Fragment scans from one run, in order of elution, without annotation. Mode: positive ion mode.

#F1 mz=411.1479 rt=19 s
mz	intensity (%)
98.9767	4.7
134.0222	3.7
159.0015	7.9
161.0089	3.3
187.0247	3.5
189.0047	4.8
195.0081	4.6
201.0084	4.1
203.0522	100.0
204.0590	7.8
205.0533	8.0
206.0411	6.2
214.0597	5.8
219.0176	5.5
228.0771	14.4
231.0830	89.4
232.0867	9.6
234.9947	3.2
247.0523	4.8
265.0592	9.9
283.0717	3.9
293.0515	4.5
409.1338	4.9

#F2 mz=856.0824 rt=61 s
mz	intensity (%)
233.0775	10.7
235.0579	100.0
236.0609	12.6
237.0695	4.0
644.0152	28.0
645.0139	6.0

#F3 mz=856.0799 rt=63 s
mz	intensity (%)
233.0777	5.1
235.0580	100.0
236.0617	14.4
237.0698	3.1
644.0110	28.5
645.0084	4.8

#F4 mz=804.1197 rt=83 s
mz	intensity (%)
165.0868	3.3
181.0835	60.3
182.0879	7.5
183.0991	100.0
184.1037	7.0
644.0061	12.4

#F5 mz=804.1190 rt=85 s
mz	intensity (%)
165.0896	4.0
181.0834	80.6
182.0868	16.2
183.0997	100.0
184.1035	14.1
644.0126	19.2

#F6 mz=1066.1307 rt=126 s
mz	intensity (%)
223.0975	10.1
445.1121	100.0
446.1168	27.1
447.1187	8.7
479.0938	5.3
622.0374	5.7
644.0105	78.3
645.0051	13.9
646.0140	5.4

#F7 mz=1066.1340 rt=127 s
mz	intensity (%)
139.0384	4.4
223.0942	8.1
445.1116	100.0
446.1161	27.5
447.1158	5.4
622.0402	9.8
644.0103	84.8
645.0184	17.4

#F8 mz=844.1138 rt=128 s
mz	intensity (%)
123.0455	6.2
139.0381	20.2
165.0535	6.2
223.0940	100.0
224.0984	11.7
225.1073	11.2
291.0873	67.4
292.0905	10.2
644.0130	5.4

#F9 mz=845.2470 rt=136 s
mz	intensity (%)
123.0434	7.6
139.0389	28.4
165.0548	7.8
223.0950	31.3
225.1087	7.2
291.0868	100.0
292.0898	19.7
423.1246	5.9

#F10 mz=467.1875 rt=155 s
mz	intensity (%)
181.0498	5.5
287.1252	5.0
449.1759	7.2
467.1876	100.0

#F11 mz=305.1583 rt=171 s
mz	intensity (%)
99.0424	2.4
122.0364	9.7
123.0431	4.3
125.0607	3.1
137.0602	52.3
138.0641	5.2
145.0628	2.4
151.0387	5.9
161.0570	2.6
162.0604	2.3
181.0600	3.9
241.0875	3.3
288.1116	2.4
305.1561	100.0

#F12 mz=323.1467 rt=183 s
mz	intensity (%)
139.0755	5.6
181.0501	7.6
197.0097	5.0
201.0089	4.8
214.0171	5.6
237.0059	17.4
243.0147	5.1
255.0219	8.3
273.0269	9.1
279.0533	4.7
291.0424	39.3
292.0500	5.0
305.1369	14.1
307.1537	7.4
323.1447	100.0

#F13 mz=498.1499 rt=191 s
mz	intensity (%)
97.0294	4.1
115.0389	8.3
133.0501	4.8
153.0560	17.9
154.0613	6.3
167.0702	7.5
169.0477	5.7
170.0581	3.5
178.0670	3.5
185.0816	100.0
186.0848	8.0
187.0861	3.8
191.0302	4.3
194.0575	6.4
197.0778	7.7
206.0551	3.9
207.0618	5.5
209.0817	9.3
211.0621	3.4
219.0182	3.4
227.0909	9.9
229.0644	3.9
241.1412	7.2
251.1269	8.5
259.0609	3.6
263.0905	7.9
281.1038	8.2
281.1363	4.4
283.1516	14.1
295.0866	3.2
301.0833	6.3
317.0841	19.2
369.1182	3.8
411.1272	4.4
441.1758	7.1
471.1132	10.5

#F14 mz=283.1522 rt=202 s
mz	intensity (%)
105.0695	1.8
149.0948	2.1
167.0700	1.8
191.1060	2.7
207.0985	1.8
247.1338	3.4
265.1407	54.9
266.1444	6.3
281.1350	21.3
283.1514	100.0

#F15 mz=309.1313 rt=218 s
mz	intensity (%)
85.0306	5.3
95.0850	8.2
98.9768	11.1
105.0715	7.2
115.0541	5.9
117.0633	5.4
119.0875	11.3
123.0775	5.3
137.0594	8.2
145.0628	9.5
145.1073	5.5
146.0590	7.3
149.0972	7.4
159.0810	10.1
159.1222	5.3
167.0691	11.8
175.0698	5.9
181.0519	5.1
183.0881	5.2
189.0930	9.4
192.0965	7.2
199.0650	9.4
211.0587	5.5
217.0763	5.6
219.0607	10.4
223.0922	9.7
234.0856	100.0
235.0889	12.4
249.1480	5.3
289.1407	12.2
291.0836	6.3
293.1375	6.0
307.1136	23.0
307.1524	43.8
309.1292	53.4

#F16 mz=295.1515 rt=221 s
mz	intensity (%)
91.0551	4.4
97.0666	9.0
107.0489	4.5
107.0886	4.5
109.0657	5.9
109.0981	8.5
121.1004	4.5
125.0966	4.1
127.0398	4.2
135.0840	5.3
137.0599	6.8
151.0403	6.4
163.1136	5.1
165.0658	4.3
171.1138	4.1
181.0582	4.3
193.0609	4.4
207.0869	6.1
211.0791	6.2
231.0557	4.2
235.0868	4.8
237.0886	4.9
259.1325	12.9
261.1108	4.3
277.1389	12.4
279.1154	5.1
293.1362	6.8
295.1518	100.0

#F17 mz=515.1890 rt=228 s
mz	intensity (%)
140.0689	4.3
151.0402	7.3
152.0418	2.9
155.0699	4.9
181.0496	18.6
182.0557	5.4
189.0891	2.5
207.0642	3.3
227.0903	2.5
231.0613	3.5
249.1101	2.8
265.1443	2.9
267.1579	4.9
275.0907	3.2
275.1281	2.9
283.1531	6.0
291.1186	7.7
305.0736	2.7
311.1422	2.6
321.0933	2.5
353.1724	2.5
387.1228	2.6
475.1211	2.6
512.2781	3.5
513.1793	14.6
513.2239	11.2
513.2708	12.7
515.1876	100.0

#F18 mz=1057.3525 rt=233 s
mz	intensity (%)
249.1126	5.9
505.1325	100.0
506.1351	23.8
507.1366	5.1
557.2590	6.8
575.2122	51.3
576.2153	19.1
577.1597	6.2
579.2167	6.3
605.2158	3.9

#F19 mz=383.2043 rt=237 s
mz	intensity (%)
99.0436	3.9
121.0634	2.4
131.0493	2.8
140.0670	6.7
141.0708	2.6
149.0958	2.5
151.0726	3.0
165.0903	2.5
167.0698	5.2
181.0477	7.0
189.0967	2.8
195.0731	2.7
195.1005	3.1
207.0980	2.3
225.1164	2.8
241.1028	2.3
249.1099	2.4
249.1474	4.5
251.1275	2.8
265.1109	2.9
267.1194	2.5
281.1332	2.8
283.1506	3.3
295.1508	2.5
307.1558	2.7
325.1580	4.7
335.1880	3.4
351.1727	2.2
353.1894	2.3
363.1784	4.5
365.1912	15.2
366.2048	3.3
367.1985	2.6
381.1903	50.4
381.2249	29.6
383.2054	100.0

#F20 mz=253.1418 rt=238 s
mz	intensity (%)
98.9764	6.7
107.0868	6.3
117.0712	5.9
121.0292	5.0
121.0652	5.2
123.0435	10.8
131.0870	5.9
135.0815	9.7
144.0576	4.9
147.0824	6.3
149.0954	7.5
153.0737	5.8
161.1023	6.8
166.1234	9.1
193.0813	6.9
203.0786	5.1
207.0973	14.6
235.1309	18.7
237.0100	6.3
251.1878	5.1
253.1398	100.0

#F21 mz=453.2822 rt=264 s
mz	intensity (%)
151.0399	1.9
232.0707	4.8
251.1280	1.8
407.2087	1.7
433.2237	5.8
435.2340	4.4
435.2749	5.7
450.2307	2.9
450.2547	3.5
451.2329	52.2
451.2652	57.2
453.2823	100.0

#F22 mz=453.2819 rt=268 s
mz	intensity (%)
335.1454	1.9
335.1842	1.5
351.1834	1.6
393.2239	2.6
433.2163	3.4
433.2543	4.8
435.2357	3.9
435.2683	5.3
450.2554	3.6
451.2312	45.9
451.2652	49.2
453.2820	100.0

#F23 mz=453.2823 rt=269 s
mz	intensity (%)
251.1266	1.8
393.2269	2.2
433.2209	2.7
433.2592	1.8
435.2439	2.7
435.2694	3.5
450.2493	1.6
451.2308	42.4
451.2652	51.6
453.2821	100.0

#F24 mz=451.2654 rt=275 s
mz	intensity (%)
123.0802	1.3
135.0795	3.3
139.0759	1.3
149.0955	1.2
159.1141	1.2
165.0907	1.3
167.0656	1.4
177.0897	1.6
223.1320	1.6
237.1081	3.0
249.1479	2.2
251.1266	3.3
265.1058	1.3
267.1209	1.3
267.1576	2.2
277.1439	1.3
309.1318	2.2
319.1500	1.3
335.1490	4.9
335.1874	1.5
351.1743	1.3
351.2162	1.8
393.1890	2.1
393.2272	2.2
431.2082	2.6
431.2423	3.5
433.2199	5.5
433.2588	10.0
434.2596	2.4
435.2430	4.5
435.2713	4.2
436.2700	1.2
448.2364	2.2
449.2157	23.2
449.2481	32.2
451.2667	100.0

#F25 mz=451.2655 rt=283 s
mz	intensity (%)
107.0853	1.2
163.0731	1.5
167.0685	1.4
167.1057	1.2
191.0692	1.2
230.0549	1.2
235.0971	2.2
251.1269	2.9
265.1068	1.3
293.1345	2.4
295.1516	4.3
309.1298	1.6
309.1668	1.5
333.1659	1.5
335.1489	6.3
335.1847	2.7
337.1564	1.5
375.1780	1.3
391.1727	1.6
391.2097	1.8
393.1884	2.3
393.2251	1.4
431.2376	2.0
433.2532	11.2
434.2618	2.6
435.2705	7.5
436.2733	1.8
448.2040	1.3
448.2469	2.3
449.2178	19.3
449.2508	39.5
451.2663	100.0

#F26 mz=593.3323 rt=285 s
mz	intensity (%)
343.1660	100.0
344.1727	76.0
345.1769	26.5
346.1790	3.0
351.1813	3.2
365.1927	3.1
379.2082	3.6
466.2362	7.8
467.2390	6.9
468.2473	9.2
469.2580	10.0
470.2637	15.7
471.2669	4.6
590.3087	3.2
591.2384	5.3
591.3112	34.4
593.3303	65.8

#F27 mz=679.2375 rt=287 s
mz	intensity (%)
123.0418	1.6
137.0618	2.0
139.0749	2.2
167.0683	4.0
181.0522	2.3
209.0820	2.5
230.0587	1.7
267.1573	1.5
311.1110	1.5
333.1719	2.0
335.1804	2.2
336.1867	2.2
337.1971	4.7
338.1703	1.5
349.1972	3.8
351.2156	21.2
352.2185	5.6
353.1137	2.1
353.1910	2.6
363.1802	1.8
365.1907	6.4
367.1787	1.5
367.2137	5.7
371.1479	1.7
375.1853	1.7
383.2392	1.8
391.2050	1.6
456.1425	6.9
457.1470	2.5
478.1425	1.5
497.2745	2.6
501.1722	1.5
515.2849	1.6
676.3513	1.5
677.3432	7.7
679.2354	100.0

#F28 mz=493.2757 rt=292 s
mz	intensity (%)
123.0447	2.5
149.0583	3.0
153.0878	2.9
163.0742	2.7
165.0917	3.0
167.0682	2.2
173.0985	2.5
205.1245	2.2
227.1291	2.3
249.1434	2.3
251.1279	2.9
265.1403	2.3
307.1490	2.5
335.1796	3.5
363.1764	2.3
433.2231	3.1
435.2331	4.4
473.2160	2.3
473.2555	4.6
475.2707	9.2
476.2657	3.4
477.2845	2.2
490.2150	3.2
490.2473	3.3
491.2598	73.2
493.2776	100.0

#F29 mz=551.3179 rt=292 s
mz	intensity (%)
125.0589	4.1
137.0608	6.3
167.0694	6.0
207.1002	3.1
249.1472	3.6
251.1270	3.5
267.1573	4.2
291.1586	3.2
293.1370	3.4
293.1768	3.0
307.1501	2.9
309.1667	5.4
321.1714	3.1
327.1142	2.8
333.1704	3.8
335.1848	7.0
349.2029	5.9
351.1799	3.3
351.2137	4.2
393.1874	3.3
393.2251	5.6
433.2160	2.9
435.2346	6.4
436.2468	2.8
437.2509	3.0
493.2428	5.0
493.2719	4.5
494.2840	2.8
531.2549	2.7
533.3111	6.5
535.3152	5.0
548.2623	4.0
548.2927	4.4
548.3338	3.3
549.3022	55.0
551.3168	100.0

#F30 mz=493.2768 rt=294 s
mz	intensity (%)
99.0470	2.9
123.0811	2.6
125.0960	7.3
131.0841	3.3
153.0900	3.3
161.0960	2.8
165.0891	3.3
167.0708	3.5
191.1062	2.7
193.0880	3.4
247.0960	2.6
251.1285	3.4
335.1497	3.0
335.1862	3.4
379.1748	2.8
473.2497	4.5
475.2695	9.9
477.2494	4.1
490.2535	8.5
491.2620	85.5
493.2770	100.0

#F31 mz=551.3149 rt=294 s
mz	intensity (%)
125.0957	3.6
151.0744	3.5
167.0716	3.4
167.1089	3.0
195.0982	3.4
207.1032	4.8
219.1006	3.2
225.1096	3.2
249.1472	3.4
251.1291	6.7
267.1586	3.4
291.1568	2.8
309.1692	2.8
323.1799	3.4
335.1449	3.9
335.1846	3.8
336.1854	3.3
349.1935	4.1
351.1762	4.1
351.2142	3.2
377.1974	3.4
391.2084	2.9
393.2219	4.0
433.2221	3.2
435.2362	8.3
437.2533	3.6
491.2598	4.2
493.2804	7.3
533.2718	3.6
533.3070	7.3
534.3102	3.9
535.3182	7.3
536.3341	3.5
548.2889	5.8
549.2992	67.0
551.3176	100.0

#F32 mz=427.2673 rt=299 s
mz	intensity (%)
95.0847	2.5
99.0424	2.1
109.0657	2.0
109.1015	2.5
111.0806	1.9
123.0815	2.1
125.0966	3.5
133.1038	2.4
137.0597	2.5
147.1154	2.0
149.0951	2.4
153.0896	2.6
155.1069	2.0
161.0938	2.4
163.1126	3.0
165.0906	2.4
167.1043	3.2
173.0957	2.4
183.1048	2.2
189.1272	2.2
209.0797	4.3
213.0422	2.4
213.1114	1.9
239.1257	2.5
245.0716	2.1
269.0704	2.3
335.2220	2.4
351.2136	8.4
381.2340	2.2
409.2259	3.1
424.2027	2.5
424.2384	4.9
425.2152	64.5
427.2670	100.0

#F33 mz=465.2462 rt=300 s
mz	intensity (%)
109.1002	5.1
123.0416	5.7
149.0578	5.2
149.0959	5.6
151.0728	6.4
163.0751	5.5
165.0892	10.3
207.0986	8.0
209.1179	5.5
223.0952	6.6
249.1096	5.0
249.1475	7.3
251.1256	23.6
263.1251	5.6
265.1434	7.3
307.1550	6.9
309.1622	5.2
335.1829	5.9
349.1624	24.5
349.1983	6.5
351.1816	9.3
363.1798	9.5
365.1957	6.9
367.2055	7.0
391.1746	7.4
405.1876	5.0
407.2046	9.1
421.2267	5.3
445.2212	5.7
447.2306	9.7
449.2531	8.3
450.2559	5.1
462.2533	12.7
463.2326	54.2
463.2659	70.8
465.2463	100.0

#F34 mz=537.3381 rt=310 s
mz	intensity (%)
167.0687	3.0
249.1475	2.5
251.1257	3.9
335.1823	2.5
379.2135	2.9
419.2076	3.5
419.2419	5.7
477.2804	2.8
517.2803	3.1
534.2739	5.5
534.3115	5.8
535.3208	81.2
537.3378	100.0

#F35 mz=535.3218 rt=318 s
mz	intensity (%)
149.0954	2.5
191.1065	2.0
193.1178	2.6
235.0970	2.4
249.1124	3.6
249.1470	3.2
265.1448	2.2
279.1600	1.9
307.1541	2.0
309.1689	3.1
319.1532	1.9
335.1843	3.9
351.1741	2.0
355.1209	1.9
361.1964	2.0
365.1971	2.0
377.1942	3.2
379.2120	4.5
393.1882	3.0
393.2259	4.1
417.2288	3.9
419.2068	5.3
419.2430	4.6
421.2506	2.1
433.2582	2.5
447.2703	2.0
475.2646	2.2
477.2480	3.5
477.2836	2.7
515.2964	2.8
517.3139	6.4
519.3199	3.6
521.3207	2.1
532.2890	3.3
533.3038	44.9
535.3231	100.0

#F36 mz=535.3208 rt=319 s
mz	intensity (%)
125.0976	3.0
137.0610	2.0
167.0704	2.0
191.1052	2.3
213.1155	1.9
249.1478	3.4
251.1304	2.8
279.1566	1.9
307.1504	2.2
309.1667	3.0
319.1568	2.8
335.1844	6.1
351.1808	2.2
351.2131	2.2
377.1935	4.5
379.2093	3.6
380.2134	2.2
393.1905	2.3
417.1892	2.0
417.2241	3.0
419.2065	8.6
419.2400	9.1
420.2083	2.6
420.2432	3.4
475.2277	1.9
475.2658	3.3
477.2435	2.6
477.2795	3.7
517.3151	4.3
519.2960	2.1
519.3296	2.8
532.2647	3.3
532.2930	3.9
533.2783	33.0
533.3068	42.2
535.3214	100.0

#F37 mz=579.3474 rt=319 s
mz	intensity (%)
125.0949	3.5
135.0789	2.5
167.0701	2.5
251.1244	2.7
267.1194	2.6
267.1541	2.2
279.1212	2.2
321.1699	3.7
335.1776	4.4
337.1998	3.5
363.2100	5.1
377.2301	2.7
379.2087	4.5
380.2144	2.1
381.2255	2.1
405.2235	2.2
419.2436	2.8
421.2525	2.8
437.2539	3.6
461.2487	5.0
463.2659	10.9
464.2700	3.2
465.2824	6.7
505.2764	2.3
507.2994	2.2
519.2850	3.7
521.3105	8.0
522.3096	2.7
523.3203	4.8
561.3417	2.9
563.3447	2.9
576.3210	14.1
577.3328	69.2
579.3487	100.0

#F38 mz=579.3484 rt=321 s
mz	intensity (%)
123.0420	2.7
165.0891	2.3
207.1363	2.3
249.1487	2.9
251.1266	2.4
265.1421	3.1
267.1572	3.0
335.1816	2.5
353.1928	2.4
363.2149	3.5
365.1578	2.1
379.2118	4.4
381.2271	2.6
393.2249	2.4
421.2586	2.8
437.2534	4.3
439.2666	2.9
461.2493	3.5
463.2678	11.8
464.2750	3.2
465.2837	6.5
519.2987	3.4
521.3058	7.2
523.3251	4.3
563.3572	2.5
576.3193	9.1
577.3336	68.2
579.3499	100.0

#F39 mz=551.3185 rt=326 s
mz	intensity (%)
123.0417	5.3
123.0812	4.3
151.0726	7.1
163.1125	5.0
165.0890	7.0
167.0697	4.7
184.0751	6.8
191.1038	6.8
207.1028	5.1
225.1119	4.4
233.1181	5.7
249.1473	4.8
251.1297	9.0
265.1408	7.0
309.1682	10.0
333.1654	6.6
335.1843	18.1
336.1863	4.3
349.1978	5.4
365.1911	5.6
393.1941	4.7
393.2276	7.0
407.2006	5.4
409.2184	5.2
433.2166	6.6
435.2346	14.7
436.2437	4.8
471.1905	6.6
491.2577	9.5
493.2791	9.6
531.2960	4.8
533.3032	6.2
548.2900	9.0
548.3378	9.4
549.3029	100.0
551.3181	92.0

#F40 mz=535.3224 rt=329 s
mz	intensity (%)
125.0967	2.4
133.1014	2.3
153.0912	2.5
167.1086	2.3
177.0540	6.4
193.1185	2.2
233.1156	2.1
249.1487	3.6
251.1254	5.5
265.1429	2.1
291.1609	3.9
295.1525	2.8
309.1681	11.0
319.1505	3.9
321.1662	2.4
333.1658	2.6
335.1829	6.7
377.1939	2.7
379.2090	6.2
393.2167	3.1
395.2024	2.1
417.2205	3.4
419.2104	4.5
419.2375	5.3
421.2197	2.7
461.2494	2.5
475.2637	3.4
477.2437	3.2
477.2790	2.9
515.3016	2.2
517.3055	3.9
519.2972	2.5
532.2566	3.4
532.2991	3.8
533.3066	63.1
535.3225	100.0

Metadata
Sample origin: Homo sapiens
Mass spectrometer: maXis
Preparation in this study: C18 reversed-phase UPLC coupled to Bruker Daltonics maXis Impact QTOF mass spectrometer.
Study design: Human fecal samples analysed by untargeted LC-MS metabolomics.
This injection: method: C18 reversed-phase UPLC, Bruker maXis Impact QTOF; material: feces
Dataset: ONR - Human- QTOF
Tags: human, fecal
